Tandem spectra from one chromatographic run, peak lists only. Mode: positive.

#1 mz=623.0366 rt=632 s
vs (>70%): 540.0051 / 623.0325 | m (10-30%): 393.9721 / 413.9749 / 415.9667 / 455.9861 / 475.9950 / 477.9876 / 558.0192 | w (<10%): 331.9511 / 457.9847 / 541.0128 / 559.0182

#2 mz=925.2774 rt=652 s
vs (>70%): 355.0692 / 371.1018 | s (30-70%): 429.0869 | m (10-30%): 223.0649 / 281.0500 / 299.0617 / 341.0177 / 356.0704 / 357.0650 / 359.0246 / 372.1022 / 373.0969 / 445.1214 / 446.1156 | w (<10%): 225.0381 / 295.1029 / 297.0846 / 430.0908 / 431.0810 / 432.0915 / 447.1171 / 601.5159

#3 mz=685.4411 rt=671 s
vs (>70%): 685.4384 | w (<10%): 122.0750 / 184.8829 / 197.0752 / 207.0943 / 267.1201 / 277.1445 / 353.1497 / 383.1974 / 459.2336 / 683.6363

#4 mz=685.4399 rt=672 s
vs (>70%): 685.4370 | w (<10%): 683.3946

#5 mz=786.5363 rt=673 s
vs (>70%): 124.0858 | s (30-70%): 663.4571 | m (10-30%): 122.0961 / 551.3279 / 607.3889 / 608.3896 / 664.4576 | w (<10%): 115.9678 / 125.0897 / 293.1336 / 441.2103 / 495.2643 / 550.9970 / 552.3290 / 665.4590 / 666.4948 / 783.2046 / 783.5363

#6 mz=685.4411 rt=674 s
vs (>70%): 685.4362

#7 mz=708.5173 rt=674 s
vs (>70%): 551.3300 / 607.3923 / 663.4516 | s (30-70%): 495.2691 / 552.3331 / 608.3942 / 664.4537 | m (10-30%): 496.2736 / 553.3365 / 665.4644 | w (<10%): 125.0225 / 193.0868 / 519.2532 / 609.3883 / 641.2275 / 666.4573

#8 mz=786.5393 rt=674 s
vs (>70%): 124.0859 | s (30-70%): 551.3311 / 663.4557 | m (10-30%): 122.0953 / 607.3932 / 608.3963 / 664.4588 | w (<10%): 125.0707 / 125.0906 / 221.1193 / 237.1080 / 365.1951 / 495.2674 / 496.2662 / 552.3362 / 665.4688 / 783.6514 / 784.1804

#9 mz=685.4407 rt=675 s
vs (>70%): 685.4362

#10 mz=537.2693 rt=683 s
vs (>70%): 282.2799 | m (10-30%): 281.2947 / 283.2817 / 299.3055 | w (<10%): 193.1284 / 251.0933 / 256.2610 / 284.2849 / 291.1897 / 311.2926 / 535.4208

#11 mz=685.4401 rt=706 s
vs (>70%): 685.4366 | w (<10%): 226.9511 / 321.1708 / 327.1472 / 345.2369 / 623.0047

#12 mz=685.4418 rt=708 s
vs (>70%): 685.4370 | w (<10%): 158.9632 / 195.0962 / 252.1272 / 254.1395 / 415.0128 / 683.6316

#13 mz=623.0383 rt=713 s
vs (>70%): 623.0364 | s (30-70%): 540.0087 | m (10-30%): 158.9654 / 216.9198 / 226.9511 / 293.1384 / 455.9883 / 475.9915 / 477.9893 / 558.0093 | w (<10%): 266.0075 / 267.1250 / 273.1066 / 286.9892 / 290.9237 / 311.9615 / 319.0721 / 333.9463 / 351.9559 / 415.9649 / 545.4308

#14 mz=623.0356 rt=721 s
vs (>70%): 540.0040 / 623.0336 | m (10-30%): 158.9645 / 216.9223 / 226.9503 / 393.9673 / 475.9896 / 477.9948 / 558.0375 | w (<10%): 90.9744 / 125.9870 / 162.0200 / 290.9250 / 295.1575 / 310.8843 / 332.9622 / 394.9764 / 413.9776 / 415.9664 / 426.9724 / 619.4542

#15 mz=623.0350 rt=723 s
vs (>70%): 540.0062 / 623.0329 | m (10-30%): 204.9766 / 216.9221 / 226.9521 / 331.9494 / 393.9671 / 415.9722 / 455.9837 / 475.9875 / 477.9857 / 541.0195 / 558.0127 | w (<10%): 80.9468 / 90.9733 / 123.0420 / 184.8905 / 218.9191 / 457.9951 / 476.9900 / 478.9779 / 602.0223

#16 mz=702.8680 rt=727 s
vs (>70%): 226.9509 | m (10-30%): 158.9623 / 362.9252 | w (<10%): 90.9756 / 200.9500 / 227.9543 / 244.9566 / 294.9378 / 359.8917 / 430.9122

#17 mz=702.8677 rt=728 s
vs (>70%): 226.9508 | m (10-30%): 158.9633 / 362.9258 / 430.9117 | w (<10%): 90.9760 / 227.9534 / 294.9405

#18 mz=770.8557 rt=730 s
vs (>70%): 226.9508 | m (10-30%): 158.9635 / 362.9285 / 430.9131 | w (<10%): 90.9748 / 200.9510 / 227.9498 / 280.8949 / 294.9383 / 431.9282 / 498.9055

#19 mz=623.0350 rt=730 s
vs (>70%): 540.0062 / 623.0329 | s (30-70%): 477.9906 | m (10-30%): 393.9691 / 415.9729 / 455.9814 / 475.9936 / 558.0208 | w (<10%): 200.9525 / 290.9278 / 333.9482 / 373.9684 / 395.9636 / 413.9767 / 414.9651 / 478.9840 / 541.0014 / 559.0131

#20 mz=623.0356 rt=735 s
vs (>70%): 623.0325 | s (30-70%): 540.0067 | m (10-30%): 393.9732 / 475.9905 / 477.9895 / 558.0154 | w (<10%): 289.9404 / 331.9551 / 333.9511 / 413.9755 / 415.9725 / 455.9921 / 541.0122 / 559.0191

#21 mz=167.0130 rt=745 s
vs (>70%): 84.9586 | m (10-30%): 83.9279 / 84.9362 | w (<10%): 67.9333 / 72.9398 / 102.9686

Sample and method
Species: Homo sapiens
MS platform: maXis
Preparation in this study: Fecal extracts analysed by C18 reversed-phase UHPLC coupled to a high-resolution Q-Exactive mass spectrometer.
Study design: Untargeted metabolomics of human fecal samples from people with inflammatory bowel disease (Crohn's disease, ulcerative colitis) and healthy people, to relate metabolite profiles to disease group and severity. Runs include extraction blanks, no-injection blanks and standard mixes.
Clinical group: Crohn's disease
Material: feces
Dataset: IBD Severity Part 2 Human Samples
Tags: Human, IBD, Fecal, Serum
MassIVE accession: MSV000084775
